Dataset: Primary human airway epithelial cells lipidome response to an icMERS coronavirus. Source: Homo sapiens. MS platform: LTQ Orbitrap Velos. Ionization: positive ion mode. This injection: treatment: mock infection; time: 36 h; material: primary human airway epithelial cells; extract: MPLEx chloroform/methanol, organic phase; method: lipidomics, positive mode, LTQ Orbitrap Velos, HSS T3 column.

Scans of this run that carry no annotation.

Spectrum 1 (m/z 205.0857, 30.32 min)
Peak m/z | norm. int.
121.121 | 0.10
135.024 | 0.16
148.102 | 0.09
148.981 | 1.00
162.957 | 0.24
164.074 | 0.13
170.106 | 0.07
171.146 | 0.10
177.136 | 0.15
187.137 | 0.40

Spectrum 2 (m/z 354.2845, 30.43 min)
Peak m/z | norm. int.
103.036 | 1.00
175.058 | 0.63
319.313 | 0.14
336.350 | 0.29
337.255 | 0.50

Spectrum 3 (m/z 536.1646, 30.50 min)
Peak m/z | norm. int.
149.045 | 0.53
167.055 | 0.18
221.084 | 0.11
223.063 | 0.10
281.051 | 0.56
299.061 | 1.00
341.017 | 0.08
344.976 | 0.21
359.028 | 0.15
415.036 | 0.47

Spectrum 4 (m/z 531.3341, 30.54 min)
Peak m/z | norm. int.
445.491 | 0.09
446.273 | 0.15
447.089 | 0.09
457.345 | 0.10
471.278 | 0.24
475.368 | 1.00
495.486 | 0.11
496.320 | 0.16
513.343 | 0.50
514.284 | 0.32

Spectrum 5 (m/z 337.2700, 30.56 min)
Peak m/z | norm. int.
109.120 | 0.35
123.095 | 0.37
137.165 | 0.31
151.123 | 0.44
193.212 | 0.31
277.195 | 0.60
279.152 | 0.38
291.356 | 0.48
295.335 | 0.39
301.174 | 1.00

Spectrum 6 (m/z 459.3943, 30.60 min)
Peak m/z | norm. int.
332.300 | 0.20
333.344 | 0.21
374.177 | 0.20
375.228 | 0.28
399.209 | 0.30
401.317 | 0.24
403.247 | 0.90
417.253 | 0.15
441.379 | 1.00
442.348 | 1.00

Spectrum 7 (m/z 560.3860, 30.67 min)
Peak m/z | norm. int.
473.417 | 0.25
475.190 | 0.55
476.455 | 0.13
500.249 | 0.48
501.335 | 0.32
502.428 | 0.26
517.481 | 0.20
525.410 | 0.18
542.542 | 1.00
543.431 | 0.88

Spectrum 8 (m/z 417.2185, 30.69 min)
Peak m/z | norm. int.
319.111 | 0.06
332.056 | 0.03
357.223 | 0.03
359.219 | 0.04
361.235 | 1.00
362.217 | 0.07
363.204 | 0.10
375.296 | 0.08
399.252 | 0.28
400.265 | 0.04

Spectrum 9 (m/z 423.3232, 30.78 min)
Peak m/z | norm. int.
140.135 | 0.05
307.334 | 0.04
363.152 | 0.15
364.202 | 0.08
365.267 | 0.06
377.445 | 0.15
393.446 | 0.09
405.391 | 1.00
406.292 | 0.10
414.814 | 0.09

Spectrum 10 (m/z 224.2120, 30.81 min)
Peak m/z | norm. int.
110.136 | 0.26
124.101 | 1.00
138.171 | 0.67
141.153 | 0.07
152.140 | 0.75
153.059 | 0.07
166.032 | 0.06
167.149 | 0.26
181.175 | 0.18
207.241 | 0.07

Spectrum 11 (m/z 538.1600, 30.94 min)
Peak m/z | norm. int.
149.045 | 0.66
167.055 | 0.24
281.051 | 0.50
283.048 | 0.56
299.061 | 0.80
300.062 | 0.41
301.058 | 1.00
417.034 | 0.95
419.852 | 0.39
478.865 | 0.71

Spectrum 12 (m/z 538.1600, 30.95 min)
Peak m/z | norm. int.
281.025 | 0.11
282.069 | 0.04
283.097 | 0.14
478.044 | 0.03
479.004 | 0.03
505.125 | 0.39
520.352 | 0.14
521.172 | 1.00
522.091 | 0.03

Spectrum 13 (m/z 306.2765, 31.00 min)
Peak m/z | norm. int.
140.132 | 0.18
176.119 | 0.15
179.884 | 0.15
207.063 | 0.11
235.242 | 0.11
248.175 | 0.11
250.104 | 0.14
255.134 | 0.11
288.244 | 1.00
289.216 | 0.57

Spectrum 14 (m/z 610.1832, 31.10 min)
Peak m/z | norm. int.
149.045 | 0.15
221.084 | 0.26
239.095 | 0.16
281.051 | 0.12
285.009 | 0.30
299.061 | 0.21
311.294 | 0.09
355.069 | 1.00
400.984 | 0.08
415.036 | 0.10

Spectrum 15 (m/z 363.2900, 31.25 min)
Peak m/z | norm. int.
99.061 | 0.44
149.069 | 0.21
243.213 | 0.08
247.131 | 1.00
265.243 | 0.18
305.278 | 0.14
307.314 | 0.11
321.100 | 0.08
345.214 | 0.82
346.286 | 0.13

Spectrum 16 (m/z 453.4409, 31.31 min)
Peak m/z | norm. int.
233.260 | 0.16
318.239 | 0.15
365.246 | 0.13
369.124 | 0.17
393.163 | 0.21
394.161 | 0.13
395.439 | 0.23
406.398 | 0.11
435.337 | 1.00
436.306 | 0.64

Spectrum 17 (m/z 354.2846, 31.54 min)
Peak m/z | norm. int.
103.058 | 1.00
118.096 | 0.04
175.084 | 0.67
336.383 | 0.27
337.259 | 0.44

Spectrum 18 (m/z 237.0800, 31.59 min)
Peak m/z | norm. int.
116.968 | 0.52
134.978 | 0.08
195.036 | 1.00
237.083 | 0.15

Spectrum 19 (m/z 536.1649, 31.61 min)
Peak m/z | norm. int.
149.045 | 0.51
167.055 | 0.18
221.084 | 0.11
223.063 | 0.11
281.050 | 0.58
299.061 | 1.00
341.017 | 0.08
344.976 | 0.23
359.028 | 0.17
415.036 | 0.45

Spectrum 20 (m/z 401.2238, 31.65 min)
Peak m/z | norm. int.
289.228 | 0.03
311.326 | 0.05
341.082 | 0.04
345.172 | 1.00
346.172 | 0.16
357.035 | 0.03
365.314 | 0.03
383.344 | 0.54
384.280 | 0.06

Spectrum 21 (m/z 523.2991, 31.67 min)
Peak m/z | norm. int.
116.996 | 0.14
193.037 | 0.10
221.108 | 0.09
309.198 | 0.09
325.196 | 0.39
401.231 | 1.00
505.232 | 0.12

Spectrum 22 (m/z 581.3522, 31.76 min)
Peak m/z | norm. int.
496.867 | 0.36
519.533 | 0.32
520.432 | 0.44
521.501 | 0.62
523.457 | 0.36
525.308 | 0.58
545.308 | 0.31
563.474 | 1.00
564.382 | 0.32
575.063 | 0.28

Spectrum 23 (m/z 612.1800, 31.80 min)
Peak m/z | norm. int.
149.045 | 0.65
156.138 | 0.80
221.084 | 0.57
285.009 | 0.95
286.009 | 0.39
287.006 | 0.84
299.061 | 0.44
355.068 | 0.63
356.070 | 0.42
357.066 | 1.00

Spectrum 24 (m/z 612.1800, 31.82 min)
Peak m/z | norm. int.
156.077 | 0.14
221.168 | 0.05
355.102 | 0.50
356.072 | 0.33
357.096 | 1.00
371.176 | 0.05
457.352 | 0.09
579.214 | 0.08
594.507 | 0.13
595.516 | 0.13

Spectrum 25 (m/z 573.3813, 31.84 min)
Peak m/z | norm. int.
429.489 | 0.27
488.206 | 0.30
489.196 | 0.24
513.405 | 0.27
515.082 | 0.47
537.192 | 0.35
554.772 | 0.38
555.556 | 1.00
556.472 | 0.63
564.709 | 0.29

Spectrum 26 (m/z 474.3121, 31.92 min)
Peak m/z | norm. int.
325.302 | 0.24
362.168 | 0.07
418.261 | 1.00
457.257 | 0.63

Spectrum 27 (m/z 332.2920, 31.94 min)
Peak m/z | norm. int.
179.030 | 0.12
218.980 | 0.16
247.099 | 0.17
269.138 | 0.10
271.907 | 0.29
288.168 | 0.20
290.183 | 0.35
297.132 | 0.11
314.096 | 0.42
315.237 | 1.00

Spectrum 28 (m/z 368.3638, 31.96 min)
Peak m/z | norm. int.
132.101 | 0.07
308.163 | 0.05
310.109 | 0.03
324.402 | 0.04
326.301 | 0.05
332.403 | 0.05
340.418 | 1.00
341.322 | 0.06
350.339 | 0.24
351.326 | 0.07

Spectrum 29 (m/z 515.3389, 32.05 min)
Peak m/z | norm. int.
430.103 | 0.82
431.140 | 0.18
441.430 | 0.21
455.285 | 0.42
457.215 | 0.32
459.220 | 0.85
471.328 | 0.25
497.405 | 1.00
498.368 | 0.90
506.978 | 0.17

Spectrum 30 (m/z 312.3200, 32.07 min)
Peak m/z | norm. int.
98.105 | 0.02
277.279 | 0.07
294.288 | 0.03
295.289 | 0.07
312.324 | 1.00

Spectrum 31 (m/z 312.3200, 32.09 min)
Peak m/z | norm. int.
241.216 | 0.04
275.301 | 0.05
276.306 | 0.15
277.274 | 0.47
294.265 | 0.25
295.292 | 1.00

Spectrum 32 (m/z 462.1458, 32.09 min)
Peak m/z | norm. int.
95.085 | 0.44
106.887 | 0.51
184.052 | 0.46
206.977 | 0.54
241.920 | 0.45
322.154 | 0.49
344.977 | 0.47
359.030 | 1.00
367.347 | 0.56
459.876 | 0.65

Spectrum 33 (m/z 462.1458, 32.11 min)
Peak m/z | norm. int.
319.190 | 0.06
377.141 | 0.04
443.528 | 0.06
444.408 | 0.16
445.177 | 1.00
453.283 | 0.24
453.945 | 0.05

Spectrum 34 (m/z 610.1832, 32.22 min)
Peak m/z | norm. int.
149.044 | 0.44
167.055 | 0.16
221.084 | 0.53
239.094 | 0.33
281.050 | 0.29
285.009 | 1.00
299.061 | 0.44
355.069 | 0.99
400.983 | 0.20
418.994 | 0.19

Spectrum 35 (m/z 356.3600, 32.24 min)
Peak m/z | norm. int.
95.085 | 0.04
103.075 | 0.19
104.078 | 0.08
128.953 | 0.06
286.009 | 0.10
287.006 | 0.04
295.298 | 0.12
310.345 | 0.04
338.341 | 1.00
339.326 | 0.04

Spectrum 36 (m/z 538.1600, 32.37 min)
Peak m/z | norm. int.
149.044 | 0.93
281.050 | 0.48
283.047 | 0.57
299.061 | 0.86
300.061 | 0.39
301.058 | 1.00
346.973 | 0.39
417.033 | 0.58
419.851 | 0.88
478.865 | 0.37

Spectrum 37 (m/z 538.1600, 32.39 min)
Peak m/z | norm. int.
281.046 | 0.07
282.072 | 0.04
283.015 | 0.09
505.134 | 0.31
521.103 | 1.00

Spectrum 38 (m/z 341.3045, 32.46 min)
Peak m/z | norm. int.
81.036 | 0.18
95.088 | 0.29
97.103 | 0.29
109.069 | 0.21
111.075 | 0.17
123.050 | 0.20
137.059 | 0.13
249.234 | 0.13
267.232 | 0.53
285.238 | 1.00

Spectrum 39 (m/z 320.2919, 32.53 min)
Peak m/z | norm. int.
122.931 | 0.19
222.133 | 0.13
234.966 | 0.13
259.876 | 0.17
277.272 | 0.15
278.157 | 0.17
278.874 | 0.12
302.294 | 1.00
303.159 | 0.41
304.335 | 0.18

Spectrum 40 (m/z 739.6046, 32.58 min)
Peak m/z | norm. int.
380.943 | 0.04
399.381 | 0.04
455.196 | 0.25
456.071 | 0.03
665.483 | 0.04
681.730 | 0.05
703.579 | 1.00
704.562 | 0.04
721.628 | 0.11

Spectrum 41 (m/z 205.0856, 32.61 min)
Peak m/z | norm. int.
109.095 | 0.05
145.092 | 0.13
146.883 | 0.07
149.039 | 0.66
161.125 | 0.06
162.969 | 1.00
164.102 | 0.16
177.086 | 0.17
187.126 | 0.33
188.111 | 0.12

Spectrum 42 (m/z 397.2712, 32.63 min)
Peak m/z | norm. int.
125.158 | 0.15
271.193 | 0.15
323.229 | 0.98
337.316 | 0.40
338.373 | 0.20
339.216 | 0.16
341.414 | 0.19
361.300 | 0.20
378.458 | 0.36
379.291 | 1.00

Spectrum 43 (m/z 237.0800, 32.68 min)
Peak m/z | norm. int.
116.968 | 0.54
134.978 | 0.08
195.036 | 1.00
237.083 | 0.15

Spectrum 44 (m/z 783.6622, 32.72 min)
Peak m/z | norm. int.
499.215 | 0.13
600.616 | 0.12
723.508 | 0.11
724.543 | 1.00
725.497 | 0.18
747.495 | 0.18
748.344 | 0.05
765.443 | 0.15
766.209 | 0.06
766.950 | 0.06

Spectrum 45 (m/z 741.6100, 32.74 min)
Peak m/z | norm. int.
440.427 | 0.12
457.319 | 0.35
681.624 | 0.78
682.583 | 0.24
683.636 | 0.16
703.687 | 1.00
705.619 | 0.46
706.776 | 0.95
723.681 | 0.33
724.531 | 0.17

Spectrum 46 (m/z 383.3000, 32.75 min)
Peak m/z | norm. int.
113.859 | 0.03
240.794 | 0.03
264.081 | 0.03
323.224 | 0.21
324.223 | 0.03
341.236 | 0.17
354.373 | 0.19
355.376 | 0.43
357.107 | 0.03
383.300 | 1.00

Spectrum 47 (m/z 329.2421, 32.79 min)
Peak m/z | norm. int.
183.136 | 0.13
187.174 | 0.18
251.078 | 0.22
253.032 | 0.19
255.143 | 0.22
269.320 | 0.20
273.218 | 0.19
299.270 | 0.57
311.217 | 1.00
312.171 | 0.25

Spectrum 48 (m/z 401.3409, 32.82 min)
Peak m/z | norm. int.
253.225 | 0.03
257.193 | 0.13
271.190 | 0.04
365.352 | 0.31
383.354 | 1.00
384.249 | 0.05

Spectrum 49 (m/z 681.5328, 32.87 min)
Peak m/z | norm. int.
323.234 | 1.00
324.151 | 0.05
379.228 | 0.04
397.258 | 0.50
398.268 | 0.04
415.266 | 0.03
651.593 | 0.04
663.575 | 0.14

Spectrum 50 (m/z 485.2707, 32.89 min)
Peak m/z | norm. int.
411.369 | 0.08
425.203 | 0.63
426.429 | 0.18
427.362 | 0.13
443.297 | 0.64
444.299 | 0.14
466.470 | 0.23
467.448 | 1.00
468.332 | 0.28
476.961 | 0.09

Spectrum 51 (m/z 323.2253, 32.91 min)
Peak m/z | norm. int.
109.130 | 0.09
139.113 | 0.07
165.179 | 0.07
179.184 | 0.08
207.197 | 0.08
225.244 | 0.08
277.240 | 0.13
287.204 | 0.08
305.187 | 1.00
306.112 | 0.12

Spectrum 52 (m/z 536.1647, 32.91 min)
Peak m/z | norm. int.
149.045 | 0.51
167.055 | 0.17
221.084 | 0.10
223.063 | 0.11
281.051 | 0.60
299.061 | 1.00
341.017 | 0.08
344.976 | 0.22
359.028 | 0.15
415.036 | 0.47

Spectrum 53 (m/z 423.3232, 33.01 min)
Peak m/z | norm. int.
319.316 | 0.06
363.153 | 0.12
365.201 | 0.10
375.410 | 0.09
377.436 | 0.05
381.454 | 0.05
382.233 | 1.00
387.218 | 0.08
405.246 | 0.67
406.218 | 0.13

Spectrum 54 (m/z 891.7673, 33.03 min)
Peak m/z | norm. int.
607.483 | 1.00
608.261 | 0.14
804.633 | 0.50
805.856 | 0.17
806.688 | 0.17
831.697 | 0.18
832.615 | 0.11
833.830 | 0.18
873.470 | 0.20
874.616 | 0.18

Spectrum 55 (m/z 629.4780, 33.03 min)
Peak m/z | norm. int.
92.921 | 0.07
106.887 | 0.09
164.921 | 0.12
193.956 | 0.07
206.975 | 0.11
447.542 | 0.06
525.379 | 0.07
576.158 | 0.06
599.166 | 0.06
629.474 | 1.00

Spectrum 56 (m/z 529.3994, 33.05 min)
Peak m/z | norm. int.
144.062 | 0.40
164.920 | 1.00
180.893 | 0.15
186.912 | 0.07
222.880 | 0.17
222.950 | 0.16
245.005 | 0.08
262.917 | 0.40
300.904 | 0.06
448.275 | 0.06

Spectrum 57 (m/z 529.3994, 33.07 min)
Peak m/z | norm. int.
222.900 | 0.13
445.203 | 0.11
466.409 | 0.18
469.277 | 0.18
471.182 | 0.53
473.345 | 0.15
493.281 | 0.10
494.432 | 0.17
511.343 | 1.00
512.392 | 0.22

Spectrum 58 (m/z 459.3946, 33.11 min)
Peak m/z | norm. int.
319.176 | 0.13
399.328 | 0.28
400.272 | 0.31
401.272 | 0.27
402.170 | 0.13
403.318 | 0.57
423.187 | 0.21
441.295 | 1.00
442.247 | 0.71
443.415 | 0.12

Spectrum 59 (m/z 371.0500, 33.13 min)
Peak m/z | norm. int.
116.968 | 0.14
195.036 | 1.00
268.949 | 0.07
310.996 | 0.09
329.007 | 0.10
353.043 | 0.05
371.054 | 0.07

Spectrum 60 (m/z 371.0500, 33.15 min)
Peak m/z | norm. int.
195.061 | 0.25
237.113 | 0.04
268.727 | 0.06
295.007 | 0.14
311.132 | 0.09
329.058 | 1.00
341.337 | 0.05
353.193 | 0.30
354.210 | 0.04
355.151 | 0.04
